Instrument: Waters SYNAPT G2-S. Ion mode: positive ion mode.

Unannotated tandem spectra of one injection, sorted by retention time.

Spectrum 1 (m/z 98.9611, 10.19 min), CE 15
50.4244 : 52 / 73.4267 : 100 / 84.9284 : 67

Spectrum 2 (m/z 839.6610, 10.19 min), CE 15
120.0797 : 23 / 129.1032 : 17 / 704.6595 : 32 / 743.2870 : 31 / 747.6672 : 21 / 751.9103 : 22 / 771.5186 : 26 / 772.5438 : 18 / 806.4743 : 30 / 829.3273 : 100

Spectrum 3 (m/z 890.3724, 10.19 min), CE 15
119.0934 : 54 / 763.6846 : 79 / 777.5106 : 60 / 792.0897 : 100 / 858.0165 : 49 / 861.2235 : 54 / 863.8391 : 57 / 868.6865 : 44 / 884.3582 : 57 / 886.6182 : 53

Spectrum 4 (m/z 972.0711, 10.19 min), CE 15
710.6537 : 52 / 713.3662 : 50 / 798.7346 : 54 / 816.0175 : 56 / 839.5557 : 62 / 852.1551 : 100 / 923.3334 : 87 / 927.1335 : 54 / 930.2238 : 54 / 958.7192 : 62

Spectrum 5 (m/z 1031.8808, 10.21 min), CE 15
228.0194 : 100 / 843.8555 : 84 / 878.4663 : 60 / 885.9706 : 59 / 891.0979 : 74 / 905.6801 : 73 / 942.8062 : 59 / 953.2018 : 83 / 969.4273 : 68 / 1016.0352 : 80

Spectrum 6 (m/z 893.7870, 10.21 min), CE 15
207.0495 : 100 / 761.6265 : 70 / 784.8591 : 48 / 797.7060 : 70 / 813.6774 : 71 / 830.5665 : 47 / 851.6956 : 97 / 859.8832 : 52 / 865.5132 : 62 / 879.8444 : 68

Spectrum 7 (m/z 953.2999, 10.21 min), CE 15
325.7923 : 63 / 525.8276 : 91 / 811.8370 : 100 / 907.5625 : 73 / 908.4704 : 66 / 929.2320 : 58 / 931.4172 : 91 / 937.1120 : 58 / 943.5663 : 66 / 951.3459 : 85

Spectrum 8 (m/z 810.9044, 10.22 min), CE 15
86.0957 : 100 / 136.0747 : 72 / 487.6555 : 62 / 675.3005 : 65 / 677.3689 : 100 / 741.1977 : 86 / 746.1658 : 99 / 783.7272 : 86 / 800.4194 : 83 / 805.0635 : 72

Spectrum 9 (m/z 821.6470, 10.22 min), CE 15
549.1172 : 53 / 719.2450 : 100 / 737.5936 : 53 / 741.7981 : 73 / 751.3056 : 72 / 797.1437 : 63 / 797.8672 : 58 / 801.1458 : 72 / 806.6404 : 66 / 811.7340 : 59

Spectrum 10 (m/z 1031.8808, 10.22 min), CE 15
120.0851 : 52 / 720.6105 : 47 / 737.9824 : 59 / 763.4310 : 73 / 808.4476 : 58 / 884.9449 : 50 / 955.8315 : 100 / 971.0378 : 75 / 1007.2861 : 59 / 1008.7918 : 82

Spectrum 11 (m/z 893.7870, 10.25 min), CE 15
86.0987 : 68 / 136.0763 : 89 / 466.2292 : 48 / 546.3080 : 46 / 577.8358 : 68 / 737.9676 : 51 / 825.9456 : 56 / 847.4389 : 47 / 864.1409 : 56 / 874.4333 : 100

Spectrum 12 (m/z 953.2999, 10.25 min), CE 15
597.2054 : 92 / 789.4340 : 59 / 830.4294 : 68 / 870.6904 : 70 / 899.6583 : 82 / 921.1047 : 60 / 933.7241 : 100 / 935.5129 : 87 / 942.0427 : 70 / 948.9664 : 61

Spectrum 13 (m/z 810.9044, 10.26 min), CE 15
139.0848 : 54 / 187.1084 : 81 / 457.7590 : 100 / 498.7653 : 63 / 509.2350 : 82 / 552.5919 : 63 / 577.7913 : 84 / 752.6431 : 98 / 776.2504 : 86 / 805.6949 : 84

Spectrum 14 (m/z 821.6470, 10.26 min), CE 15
104.0555 : 84 / 110.0701 : 80 / 120.0820 : 70 / 147.0432 : 72 / 183.1124 : 92 / 232.1104 : 74 / 332.2089 : 79 / 437.2235 : 96 / 645.2408 : 100 / 739.3713 : 77

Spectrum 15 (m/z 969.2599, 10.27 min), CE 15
856.5294 : 85 / 879.6837 : 100 / 915.9470 : 89 / 920.4120 : 87 / 929.6937 : 82 / 932.4876 : 70 / 937.8416 : 74 / 941.1218 : 69 / 960.4893 : 77 / 961.7462 : 81

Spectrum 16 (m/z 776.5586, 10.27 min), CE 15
86.0963 : 40 / 120.0793 : 32 / 179.9414 : 43 / 719.8729 : 54 / 725.3970 : 32 / 746.2333 : 46 / 749.0585 : 35 / 749.2454 : 62 / 750.5981 : 100 / 753.8865 : 33

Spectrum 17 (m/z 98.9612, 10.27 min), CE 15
97.3350 : 100

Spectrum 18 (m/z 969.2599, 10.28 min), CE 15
249.2523 : 74 / 790.2083 : 100 / 805.5918 : 89 / 862.0824 : 70 / 882.7767 : 70 / 911.9444 : 68 / 920.0093 : 68 / 934.9817 : 93 / 945.7986 : 79 / 954.3658 : 96

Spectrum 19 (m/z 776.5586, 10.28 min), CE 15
110.0693 : 44 / 129.1012 : 63 / 352.1597 : 48 / 359.1094 : 63 / 690.1437 : 66 / 726.1971 : 42 / 744.3567 : 61 / 750.0831 : 55 / 759.0649 : 73 / 764.3973 : 100

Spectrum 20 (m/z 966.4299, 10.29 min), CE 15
131.1386 : 66 / 905.3220 : 69 / 915.0114 : 100 / 922.3826 : 54 / 930.3666 : 75 / 933.8834 : 58 / 933.9317 : 78 / 952.5461 : 56 / 954.9867 : 66 / 963.9959 : 78

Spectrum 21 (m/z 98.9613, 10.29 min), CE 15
82.1736 : 100

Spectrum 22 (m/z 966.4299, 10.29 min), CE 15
816.5297 : 72 / 841.1278 : 100 / 863.3270 : 88 / 870.4518 : 64 / 877.9086 : 54 / 900.7272 : 53 / 909.8975 : 72 / 911.9260 : 54 / 913.0959 : 58 / 955.5339 : 55

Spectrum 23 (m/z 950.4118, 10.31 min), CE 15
744.2406 : 58 / 852.1611 : 66 / 861.4603 : 50 / 867.1337 : 85 / 897.9644 : 58 / 898.2162 : 86 / 904.6868 : 88 / 924.4355 : 58 / 931.6270 : 51 / 936.5527 : 100

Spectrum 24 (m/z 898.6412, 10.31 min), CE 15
105.9424 : 35 / 511.5938 : 100 / 743.9366 : 27 / 790.4712 : 28 / 791.0485 : 35 / 798.6824 : 33 / 863.2638 : 28 / 865.1335 : 81 / 868.4926 : 56 / 889.5042 : 50

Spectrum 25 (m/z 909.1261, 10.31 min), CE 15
87.9504 : 57 / 94.9607 : 100 / 302.9267 : 43 / 694.6752 : 38 / 745.5555 : 39 / 806.1952 : 47 / 866.0905 : 39 / 885.9084 : 44 / 899.8923 : 42 / 904.7592 : 42

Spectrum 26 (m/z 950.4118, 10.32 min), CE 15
756.0552 : 83 / 848.0927 : 51 / 866.8591 : 82 / 871.5159 : 66 / 881.0440 : 52 / 922.7890 : 100 / 925.1251 : 56 / 940.2076 : 64 / 948.3574 : 63 / 948.6649 : 80

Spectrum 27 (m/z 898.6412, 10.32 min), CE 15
136.0740 : 50 / 719.5159 : 39 / 796.3870 : 48 / 799.2171 : 100 / 844.4552 : 35 / 851.8488 : 59 / 858.2708 : 47 / 866.7312 : 58 / 871.5031 : 84 / 878.0328 : 41

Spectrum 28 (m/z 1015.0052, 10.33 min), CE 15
544.2729 : 61 / 677.3279 : 66 / 766.0115 : 51 / 854.6357 : 64 / 880.4754 : 50 / 895.0397 : 56 / 900.8062 : 56 / 921.6219 : 74 / 956.3176 : 49 / 1010.7329 : 100

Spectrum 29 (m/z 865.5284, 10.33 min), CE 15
129.1088 : 52 / 721.0802 : 53 / 743.1915 : 52 / 766.0615 : 84 / 789.6063 : 80 / 829.4014 : 74 / 832.7719 : 59 / 840.3506 : 71 / 842.2176 : 88 / 853.1235 : 100

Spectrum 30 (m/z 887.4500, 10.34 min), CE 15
825.2002 : 61 / 827.6342 : 68 / 834.2026 : 79 / 857.4813 : 85 / 869.6009 : 53 / 876.5105 : 100 / 880.1014 : 53 / 880.6776 : 57 / 882.6534 : 58 / 883.4026 : 45

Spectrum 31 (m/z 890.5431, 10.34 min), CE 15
805.0004 : 77 / 806.5054 : 62 / 809.2999 : 61 / 814.2737 : 61 / 851.0319 : 96 / 864.2211 : 73 / 870.5144 : 100 / 878.1714 : 71 / 880.4816 : 90 / 887.8776 : 88

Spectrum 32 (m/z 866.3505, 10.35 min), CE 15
547.2958 : 42 / 692.8209 : 84 / 728.5088 : 41 / 751.2337 : 68 / 762.9116 : 43 / 821.6585 : 56 / 834.5076 : 60 / 844.5449 : 100 / 856.6347 : 52 / 863.8099 : 59

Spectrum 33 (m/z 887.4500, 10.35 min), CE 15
499.5884 : 85 / 518.3923 : 46 / 810.3335 : 79 / 813.9829 : 68 / 832.1920 : 48 / 853.0967 : 100 / 863.7640 : 48 / 871.6321 : 78 / 879.5805 : 66 / 883.2206 : 52

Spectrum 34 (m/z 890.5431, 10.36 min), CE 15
136.0750 : 57 / 479.8147 : 52 / 639.3144 : 61 / 659.3336 : 92 / 671.0479 : 54 / 738.9376 : 67 / 802.3394 : 64 / 877.0616 : 78 / 885.3328 : 63 / 885.5870 : 100

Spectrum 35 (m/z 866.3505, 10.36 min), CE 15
537.3062 : 41 / 638.3271 : 32 / 664.4750 : 39 / 669.9241 : 39 / 675.5348 : 47 / 777.4363 : 44 / 788.1883 : 69 / 804.1310 : 45 / 863.8166 : 73 / 864.2020 : 100

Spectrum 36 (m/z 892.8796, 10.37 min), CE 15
114.9202 : 55 / 777.8873 : 42 / 799.0040 : 40 / 803.6326 : 88 / 813.0037 : 49 / 823.5861 : 52 / 853.9629 : 66 / 859.5055 : 39 / 864.4138 : 100 / 874.9568 : 43

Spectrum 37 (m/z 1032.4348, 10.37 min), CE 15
82.0300 : 100 / 175.0416 : 72 / 742.9515 : 33 / 840.0629 : 36 / 881.2089 : 30 / 913.5504 : 29 / 991.2059 : 31 / 994.8934 : 27 / 1018.2359 : 29 / 1021.5488 : 30

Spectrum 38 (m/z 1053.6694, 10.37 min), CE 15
600.3156 : 61 / 607.6364 : 51 / 706.1732 : 60 / 753.6923 : 57 / 855.3069 : 60 / 882.4806 : 100 / 1011.3561 : 69 / 1035.4211 : 82 / 1041.2374 : 63 / 1050.4409 : 69

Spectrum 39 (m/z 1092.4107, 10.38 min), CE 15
761.5082 : 35 / 797.3032 : 42 / 890.3865 : 40 / 944.4862 : 71 / 960.1198 : 41 / 1016.9993 : 41 / 1029.5903 : 38 / 1040.9198 : 50 / 1044.7162 : 100 / 1088.4701 : 50

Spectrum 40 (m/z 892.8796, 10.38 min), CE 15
520.6949 : 100 / 715.8067 : 23 / 760.5468 : 36 / 806.4991 : 24 / 827.2941 : 21 / 827.3899 : 28 / 828.7153 : 22 / 853.1474 : 22 / 862.5934 : 28 / 882.0174 : 21

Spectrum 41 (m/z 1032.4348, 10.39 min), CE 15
748.0435 : 30 / 771.9510 : 82 / 819.8446 : 36 / 838.8127 : 52 / 877.0274 : 59 / 938.1929 : 38 / 977.8936 : 51 / 992.9901 : 33 / 996.2796 : 31 / 1000.5209 : 100

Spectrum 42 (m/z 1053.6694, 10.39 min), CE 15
742.3915 : 30 / 802.4076 : 38 / 869.8601 : 43 / 882.4413 : 30 / 895.1031 : 44 / 908.0455 : 39 / 918.0782 : 31 / 924.3776 : 46 / 1027.1934 : 30 / 1034.4337 : 100

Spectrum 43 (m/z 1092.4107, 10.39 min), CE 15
185.7920 : 56 / 658.3662 : 43 / 714.1290 : 42 / 848.0737 : 56 / 885.8338 : 36 / 915.9502 : 38 / 982.0302 : 39 / 1073.2137 : 100 / 1084.4612 : 40 / 1088.9668 : 59

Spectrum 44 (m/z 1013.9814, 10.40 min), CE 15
844.1502 : 65 / 901.9740 : 74 / 910.9155 : 58 / 935.8372 : 69 / 949.1387 : 68 / 962.3817 : 73 / 964.3837 : 43 / 965.8052 : 77 / 991.7615 : 100 / 1008.3357 : 66

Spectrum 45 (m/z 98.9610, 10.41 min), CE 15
55.7945 : 100 / 88.1017 : 83 / 89.1788 : 87

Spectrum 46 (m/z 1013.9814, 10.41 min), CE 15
160.1324 : 100 / 816.5535 : 36 / 855.6838 : 30 / 894.4737 : 38 / 901.8669 : 36 / 937.8181 : 43 / 962.4957 : 34 / 978.6129 : 29 / 991.9314 : 32 / 997.8902 : 44

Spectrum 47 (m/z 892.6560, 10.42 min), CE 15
55.0286 : 60 / 72.0640 : 53 / 222.9015 : 43 / 223.8786 : 61 / 796.2902 : 40 / 848.4131 : 54 / 849.3923 : 53 / 882.9280 : 40 / 889.6023 : 100 / 890.2296 : 37

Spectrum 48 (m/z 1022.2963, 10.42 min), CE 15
164.7989 : 34 / 501.2431 : 76 / 764.1187 : 42 / 869.6899 : 58 / 871.7225 : 32 / 891.7211 : 47 / 953.9194 : 72 / 962.1868 : 79 / 982.6870 : 32 / 1007.2021 : 100

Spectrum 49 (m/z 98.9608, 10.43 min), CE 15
58.9117 : 94 / 59.8450 : 100

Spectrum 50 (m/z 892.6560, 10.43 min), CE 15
129.1033 : 52 / 721.9435 : 100 / 723.4167 : 60 / 753.0192 : 56 / 799.2206 : 50 / 801.6020 : 46 / 833.4394 : 46 / 839.4091 : 55 / 866.2076 : 74 / 866.8123 : 59

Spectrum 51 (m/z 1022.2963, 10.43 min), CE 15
694.2957 : 100 / 837.8315 : 79 / 873.5452 : 59 / 954.0147 : 82 / 973.2486 : 81 / 974.7140 : 58 / 994.7568 : 57 / 1005.0461 : 59 / 1011.6521 : 86 / 1019.0216 : 60

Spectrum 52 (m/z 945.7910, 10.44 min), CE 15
87.9723 : 39 / 122.8600 : 42 / 374.3031 : 100 / 858.0216 : 57 / 864.7870 : 98 / 869.4181 : 65 / 884.7112 : 35 / 914.0131 : 48 / 917.6259 : 49 / 920.0472 : 67

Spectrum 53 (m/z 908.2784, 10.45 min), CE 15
398.8904 : 100 / 599.7534 : 42 / 742.1101 : 27 / 790.6995 : 30 / 857.9523 : 53 / 876.3037 : 26 / 876.6407 : 30 / 890.8115 : 30 / 892.3115 : 27 / 905.8661 : 27

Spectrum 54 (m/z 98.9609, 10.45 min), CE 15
93.6751 : 100

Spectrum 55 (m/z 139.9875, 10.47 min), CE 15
98.9615 : 100 / 101.9782 : 100

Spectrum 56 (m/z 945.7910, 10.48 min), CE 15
376.1501 : 36 / 506.7866 : 38 / 674.1809 : 41 / 705.0284 : 54 / 720.4011 : 35 / 725.8884 : 67 / 799.0491 : 41 / 802.4728 : 49 / 832.4315 : 51 / 881.4651 : 100

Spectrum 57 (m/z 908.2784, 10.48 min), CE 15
227.1041 : 70 / 651.7477 : 57 / 666.0020 : 54 / 687.3964 : 85 / 752.8364 : 54 / 792.1298 : 66 / 823.8245 : 66 / 842.1104 : 78 / 847.1572 : 100 / 849.9564 : 75

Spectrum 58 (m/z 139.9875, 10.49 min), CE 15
98.9602 : 74 / 128.0644 : 100

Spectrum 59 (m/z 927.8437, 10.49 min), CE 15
230.9078 : 99 / 765.9933 : 53 / 792.6310 : 60 / 845.0783 : 70 / 879.8444 : 99 / 895.8043 : 97 / 904.2272 : 75 / 908.0855 : 70 / 913.5875 : 76 / 920.0269 : 100

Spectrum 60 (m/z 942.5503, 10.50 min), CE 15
350.2597 : 51 / 811.0598 : 44 / 835.6469 : 53 / 848.2583 : 49 / 861.2736 : 67 / 887.4933 : 78 / 889.3185 : 56 / 891.2886 : 100 / 928.2062 : 73 / 932.7966 : 76
